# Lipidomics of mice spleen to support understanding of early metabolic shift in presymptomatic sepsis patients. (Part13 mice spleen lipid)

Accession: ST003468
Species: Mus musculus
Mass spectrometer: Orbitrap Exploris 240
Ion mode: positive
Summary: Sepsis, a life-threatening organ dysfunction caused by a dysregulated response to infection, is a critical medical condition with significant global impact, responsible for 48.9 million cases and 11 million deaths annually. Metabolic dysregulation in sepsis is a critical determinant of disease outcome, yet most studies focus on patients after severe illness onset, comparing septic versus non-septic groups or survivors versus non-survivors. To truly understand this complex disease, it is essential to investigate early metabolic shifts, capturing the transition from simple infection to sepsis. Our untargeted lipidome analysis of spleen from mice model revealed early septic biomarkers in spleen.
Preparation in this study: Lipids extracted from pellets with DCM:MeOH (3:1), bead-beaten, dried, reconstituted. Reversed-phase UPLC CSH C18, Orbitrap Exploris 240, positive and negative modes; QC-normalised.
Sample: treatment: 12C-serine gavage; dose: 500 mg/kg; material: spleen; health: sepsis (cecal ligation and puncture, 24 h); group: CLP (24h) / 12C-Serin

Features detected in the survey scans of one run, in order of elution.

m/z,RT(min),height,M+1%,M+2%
788.544,4.45,2.2e6,50,13
355.070,4.46,6.0e5,31,22
445.120,4.47,2.1e6,39,23
972.163,4.47,5.5e5,93,79
239.095,4.47,3.8e5,25,-
221.084,4.47,3.3e5,-,-
535.170,4.47,3.0e5,-,-
573.126,4.47,2.4e5,51,31
422.399,4.48,2.4e6,28,4
580.228,4.48,1.2e6,46,32
354.300,4.48,2.5e5,42,-
857.615,4.51,1.3e6,57,17
842.578,4.51,5.1e5,-,-
219.174,4.51,2.9e5,-,-
827.567,4.51,2.9e5,-,-
843.602,4.52,1.6e6,59,17
828.566,4.52,3.5e5,-,-
806.508,4.52,3.2e5,49,21
714.250,4.52,2.6e5,65,53
815.568,4.52,2.4e5,42,-
823.604,4.55,1.2e6,48,14
412.306,4.55,4.9e5,59,-
655.211,4.56,2.6e5,-,-
787.597,4.56,2.4e5,52,-
501.389,4.56,2.2e5,-,-
640.195,4.57,1.3e6,57,41
299.062,4.57,5.9e5,19,14
654.210,4.57,3.4e5,-,-
862.561,4.58,2.5e5,57,-
203.086,4.58,2.2e5,-,-
838.560,4.59,2.9e5,59,-
736.543,4.60,2.4e5,59,-
658.439,4.61,9.4e5,48,11
585.349,4.61,4.4e5,44,-
832.510,4.61,2.6e5,-,-
490.233,4.63,2.6e5,44,23
743.175,4.65,2.5e5,-,-
806.242,4.65,2.2e5,73,55
888.576,4.69,5.8e5,58,18
297.082,4.75,1.3e6,-,-
285.010,4.76,1.9e6,-,-
268.978,4.77,2.3e6,-,-
503.107,4.77,2.2e6,51,-
389.112,4.77,2.0e6,-,-
519.139,4.77,1.7e6,-,-
227.450,4.77,1.7e6,-,-
225.043,4.77,1.4e6,-,-
761.209,4.77,1.0e6,-,-
803.244,4.78,2.7e6,-,-
429.089,4.78,2.5e6,-,-
777.353,4.78,2.4e6,-,-
281.051,4.78,1.2e6,-,-
223.063,4.79,1.7e6,-,-
822.279,4.79,1.7e6,-,-
227.022,4.79,1.0e6,-,-
653.441,4.82,2.0e6,-,-
712.515,4.82,1.7e6,60,-
628.195,4.82,7.9e5,-,-
698.499,4.83,2.6e6,50,-
704.212,4.84,7.0e5,-,-
828.554,4.84,6.9e5,59,-
778.537,4.84,5.3e5,-,-
552.197,4.86,2.7e6,48,32
912.197,4.86,4.4e5,81,65
821.534,4.86,3.1e5,37,-
376.313,4.87,2.0e6,51,-
838.559,4.87,1.4e6,53,22
214.918,4.88,2.2e5,-,-
588.454,4.89,3.0e5,-,-
608.465,4.92,3.7e5,-,-
745.154,4.93,1.6e6,62,59
783.110,4.93,1.1e6,73,65
804.226,4.93,5.6e5,-,-
805.227,4.93,4.7e5,63,26
350.892,4.93,2.4e5,-,-
818.240,4.94,3.6e5,81,67
788.197,4.94,3.5e5,-,-
789.197,4.94,3.2e5,-,-
614.468,4.94,2.9e5,-,-
730.245,4.94,2.7e5,66,70
738.524,4.94,2.2e5,61,-
864.575,4.95,1.0e6,48,14
836.199,4.97,2.0e6,80,67
696.484,4.97,9.3e5,53,-
430.653,4.97,4.9e5,110,-
752.546,4.98,1.2e6,51,-
645.476,4.98,1.2e6,86,-
864.232,4.98,2.6e5,86,57
503.108,5.01,6.7e5,51,26
754.539,5.01,6.2e5,46,16
519.139,5.02,1.3e6,48,30
624.255,5.02,3.5e5,51,33
878.570,5.05,8.2e5,63,19
818.239,5.06,2.5e5,-,-
804.554,5.08,1.8e6,49,16
912.197,5.09,2.6e5,83,69
566.213,5.11,4.8e5,55,30
822.146,5.11,3.7e5,67,59
675.544,5.11,3.3e5,41,-
470.369,5.11,2.1e5,21,-
972.164,5.12,4.0e5,91,84
469.365,5.12,4.0e5,-,-
448.391,5.12,2.4e5,-,-
429.373,5.13,7.5e5,46,10
840.575,5.14,9.5e5,49,17
595.137,5.15,2.7e5,61,43
814.559,5.16,1.1e6,49,15
797.533,5.16,3.3e5,53,-
684.455,5.16,2.6e5,57,-
535.170,5.17,5.8e5,54,35
552.197,5.17,3.5e5,56,24
778.538,5.19,6.2e5,46,-
599.365,5.19,3.0e5,48,-
366.373,5.19,2.7e5,24,-
788.544,5.20,3.8e5,49,-
900.560,5.20,2.7e5,49,-
926.249,5.21,5.6e5,82,80
672.454,5.21,5.1e5,51,14
650.470,5.24,5.5e5,44,-
577.381,5.24,3.0e5,43,-
678.507,5.25,5.7e5,42,10
645.978,5.25,2.7e5,62,-
669.155,5.27,1.2e6,59,49
689.181,5.27,7.4e5,42,14
714.214,5.28,3.0e5,47,43
645.476,5.28,2.7e5,61,-
783.110,5.31,2.4e6,73,70
767.135,5.31,1.7e6,67,55
745.154,5.31,4.2e5,-,-
746.154,5.31,4.0e5,-,-
776.196,5.31,4.0e5,74,-
788.196,5.31,3.6e5,67,-
818.242,5.32,1.2e6,81,61
747.153,5.32,3.7e5,42,-
674.166,5.32,2.1e5,47,-
701.559,5.33,2.4e6,48,11
763.544,5.33,5.7e5,57,15
673.168,5.33,2.6e5,-,-
462.147,5.34,1.6e6,40,24
612.200,5.34,1.3e6,55,42
445.120,5.34,1.0e6,46,25
790.559,5.35,1.9e6,49,15
773.532,5.36,6.7e5,52,12
795.515,5.36,2.7e5,49,-
339.290,5.36,2.5e5,-,-
804.554,5.38,2.6e6,50,15
553.895,5.38,2.2e5,-,-
811.480,5.38,2.2e5,-,-
808.512,5.39,2.0e6,50,15
926.250,5.40,3.1e5,-,-
426.431,5.42,5.3e5,31,-
656.424,5.42,4.0e5,-,-
685.259,5.42,3.0e5,-,-
765.635,5.42,2.9e5,72,-
711.268,5.42,2.8e5,-,-
344.228,5.42,2.3e5,-,-
355.070,5.43,1.4e6,24,21
940.229,5.43,9.8e5,92,83
968.261,5.43,6.2e5,93,89
804.264,5.43,3.5e5,78,55
684.256,5.43,3.5e5,-,-
954.243,5.43,3.2e5,74,75
927.250,5.43,3.1e5,94,48
744.261,5.43,3.0e5,-,-
675.198,5.43,2.8e5,64,50
752.537,5.43,2.7e5,-,-
368.425,5.43,2.4e5,-,-
753.543,5.43,2.3e5,-,-
496.420,5.43,2.2e5,-,-
704.523,5.44,2.0e6,45,14
684.454,5.44,1.4e6,44,12
712.292,5.44,9.7e5,72,40
691.171,5.44,8.0e5,58,42
671.182,5.44,5.5e5,-,-
203.086,5.44,5.4e5,-,-
726.305,5.44,5.2e5,72,52
577.126,5.44,4.5e5,43,27
299.062,5.44,4.2e5,-,-
697.254,5.44,4.2e5,-,-
610.183,5.44,2.1e5,-,-
202.078,5.45,2.4e6,11,-
611.364,5.45,6.9e5,44,19
672.180,5.45,3.9e5,-,-
650.471,5.45,2.6e5,-,-
818.281,5.45,2.4e5,81,-
935.125,5.45,2.2e5,-,-
728.523,5.46,3.6e5,53,-
716.229,5.47,1.4e6,61,51
419.314,5.49,3.4e5,-,-
427.378,5.49,2.3e5,-,-
837.620,5.50,7.3e5,58,-
880.585,5.51,4.6e5,59,-
834.528,5.54,4.5e5,55,18
881.515,5.54,4.1e5,55,14
599.504,5.54,4.1e5,38,-
859.533,5.55,6.9e5,55,15
972.164,5.55,2.7e5,89,74
897.481,5.55,2.5e5,51,-
754.538,5.56,2.4e6,45,13
790.212,5.56,2.3e6,73,60
804.226,5.56,1.2e6,75,62
767.136,5.56,7.4e5,67,58
745.154,5.56,4.7e5,68,63
517.903,5.57,2.1e6,65,-
818.242,5.57,1.2e6,67,53
783.110,5.57,8.0e5,69,71
1034.798,5.57,5.8e5,72,26
345.604,5.57,3.3e5,59,-
788.269,5.63,4.4e5,80,64
650.470,5.64,4.0e5,45,-
926.252,5.64,2.7e5,79,80
612.200,5.68,1.7e6,55,40
940.229,5.68,1.2e6,84,73
933.127,5.68,3.8e5,72,75
516.426,5.68,2.5e5,27,-
968.260,5.69,1.4e6,91,81
954.244,5.69,6.2e5,85,75
877.160,5.69,2.8e5,83,70
917.144,5.69,2.6e5,92,86
885.549,5.71,7.1e5,55,13
726.530,5.71,6.9e5,46,20
754.563,5.72,2.2e6,51,15
698.499,5.72,1.7e6,47,15
907.531,5.72,4.7e5,57,20
625.519,5.72,3.6e5,49,-
923.498,5.72,3.1e5,-,-
740.546,5.73,4.3e5,50,-
852.555,5.74,5.8e5,51,-
802.536,5.74,3.9e5,74,-
840.574,5.74,2.3e5,57,-
784.513,5.75,2.2e6,51,14
812.523,5.75,1.3e6,53,13
762.507,5.75,8.9e5,45,15
752.521,5.75,2.8e5,52,-
822.148,5.75,2.2e5,79,62
801.162,5.78,3.4e5,78,78
878.250,5.78,2.6e5,83,59
857.128,5.78,2.3e5,73,78
806.495,5.78,2.2e5,51,-
864.231,5.79,9.8e5,77,59
714.214,5.79,7.8e5,-,-
715.215,5.79,6.2e5,59,32
669.156,5.80,2.2e5,64,49
686.471,5.81,2.6e5,47,-
940.229,5.84,2.1e6,87,75
917.144,5.84,2.9e5,-,-
954.244,5.85,8.5e5,87,81
933.126,5.85,5.4e5,72,72
914.545,5.85,3.6e5,90,36
918.146,5.85,2.8e5,84,51
304.300,5.85,2.4e5,-,-
858.482,5.86,2.9e5,58,36
788.269,5.86,2.7e5,74,60
654.247,5.87,1.9e6,54,44
689.559,5.87,1.4e6,43,10
810.528,5.87,9.2e5,46,-
790.575,5.87,3.8e5,54,-
371.101,5.89,2.2e6,29,15
445.120,5.89,7.7e5,34,24
787.065,5.89,3.8e5,79,-
668.263,5.89,3.5e5,63,-
355.070,5.89,3.4e5,28,25
525.046,5.89,3.1e5,101,-
647.144,5.90,3.4e5,61,54
856.585,5.91,1.5e6,59,-
878.575,5.91,9.3e5,48,16
517.903,5.92,6.1e5,69,-
368.389,5.93,4.8e5,29,-
928.591,5.93,2.8e5,49,-
417.330,5.93,2.3e5,-,-
861.550,5.93,2.2e5,49,-
1034.798,5.94,2.9e5,57,-
790.212,5.96,1.6e6,73,67
760.512,5.96,9.3e5,50,-
793.211,5.96,5.1e5,42,14
783.110,5.98,5.2e5,69,61
818.240,5.98,4.9e5,67,55
804.226,6.00,8.0e5,69,47
778.536,6.00,6.9e5,46,-
745.154,6.00,2.3e5,-,-
670.242,6.01,8.4e5,69,44
692.523,6.01,4.0e5,46,-
1028.226,6.04,2.1e5,75,65
972.164,6.05,2.6e5,89,91
745.262,6.08,2.4e5,-,-
686.187,6.09,2.4e6,-,-
595.136,6.09,1.8e6,59,38
828.551,6.09,1.7e6,54,-
782.561,6.09,9.4e5,-,-
730.245,6.09,5.4e5,-,-
844.526,6.09,3.0e5,-,-
687.184,6.11,1.8e6,53,-
723.143,6.11,1.0e6,53,51
212.810,6.15,8.0e5,-,-
738.507,6.16,2.0e6,-,-
819.211,6.16,1.7e6,-,-
852.387,6.16,1.5e6,-,-
285.010,6.16,1.5e6,-,-
225.043,6.16,1.4e6,-,-
359.029,6.17,2.7e6,35,-
864.266,6.17,2.5e6,59,58
857.203,6.17,2.1e6,51,-
268.978,6.17,2.0e6,-,-
371.101,6.17,2.0e6,-,-
852.111,6.17,1.7e6,-,-
445.120,6.17,1.7e6,-,-
212.566,6.17,1.5e6,-,-
308.026,6.17,1.5e6,-,-
429.089,6.17,1.2e6,-,-
213.065,6.17,1.1e6,-,-
297.082,6.17,8.9e5,-,-
835.230,6.17,8.7e5,-,-
446.120,6.17,8.4e5,-,-
301.059,6.17,7.7e5,-,-
867.264,6.18,7.9e5,-,-
213.060,6.18,7.3e5,-,-
281.051,6.18,6.4e5,-,-
212.816,6.19,9.9e5,-,-
300.061,6.20,1.0e6,-,-
372.101,6.20,7.2e5,-,-
223.064,6.22,5.7e5,-,-
718.538,6.25,1.1e6,40,-
730.537,6.25,4.7e5,-,-
564.251,6.26,1.4e6,47,-
521.137,6.26,2.5e5,-,-
519.139,6.27,8.1e5,-,-
842.591,6.27,5.8e5,-,-
751.583,6.28,1.0e6,48,-
376.295,6.28,6.1e5,35,-
609.188,6.28,4.4e5,-,-
610.189,6.28,3.1e5,63,-
728.232,6.29,4.3e5,72,-
707.169,6.30,1.0e6,62,49
758.277,6.30,6.3e5,56,-
520.139,6.30,3.8e5,-,-
716.230,6.30,3.7e5,-,-
580.106,6.30,3.7e5,55,-
564.075,6.31,4.0e5,47,-
579.106,6.32,5.8e5,-,-
563.074,6.32,5.5e5,-,-
744.261,6.33,2.5e6,74,52
760.274,6.33,2.7e5,-,-
777.573,6.33,2.5e5,-,-
778.231,6.34,5.0e5,-,-
890.575,6.34,4.4e5,41,-
801.162,6.34,3.2e5,79,-
701.508,6.34,2.9e5,-,-
810.602,6.34,2.9e5,-,-
710.168,6.34,2.5e5,-,-
726.530,6.35,2.3e6,53,17
804.551,6.35,1.6e6,53,-
864.228,6.35,9.7e5,71,74
968.261,6.35,4.3e5,84,82
841.154,6.35,3.6e5,77,50
866.523,6.35,3.5e5,69,-
729.123,6.35,2.5e5,-,-
858.129,6.35,2.4e5,85,-
810.529,6.35,2.3e5,45,-
719.429,6.35,2.3e5,59,-
912.197,6.37,1.2e6,86,83
681.472,6.37,1.1e6,41,12
819.172,6.37,9.6e5,66,65
739.526,6.37,6.0e5,-,-
940.229,6.37,4.2e5,80,90
724.515,6.37,2.9e5,72,-
820.525,6.37,2.5e5,51,-
955.243,6.37,2.5e5,52,-
768.552,6.38,1.7e6,52,-
740.548,6.38,1.4e6,55,19
857.128,6.38,2.7e5,-,-
878.241,6.39,2.9e5,-,-
628.193,6.39,2.4e5,-,-
954.243,6.39,2.2e5,-,-
987.216,6.40,3.9e5,95,47
714.507,6.41,8.1e5,40,16
986.215,6.41,3.5e5,-,-
770.560,6.41,2.3e5,-,-
450.431,6.42,1.0e6,35,-
786.529,6.42,4.0e5,50,-
856.585,6.45,5.9e5,57,-
413.299,6.45,4.3e5,30,-
654.247,6.45,3.3e5,49,38
522.150,6.46,1.2e6,46,35
560.903,6.47,3.6e5,72,-
760.201,6.50,1.2e6,66,58
892.257,6.51,4.4e5,72,72
593.158,6.52,3.9e5,-,-
594.158,6.52,2.5e5,-,-
888.596,6.53,3.6e5,61,-
388.254,6.53,2.6e5,-,-
671.242,6.53,2.5e5,-,-
716.229,6.54,1.3e6,60,45
786.501,6.54,2.9e5,-,-
893.548,6.54,2.4e5,48,-
728.230,6.55,1.6e6,72,-
758.276,6.56,1.9e6,74,58
656.195,6.56,3.8e5,65,-
563.075,6.57,1.6e6,-,-
579.106,6.57,1.2e6,58,37
564.075,6.57,1.0e6,58,28
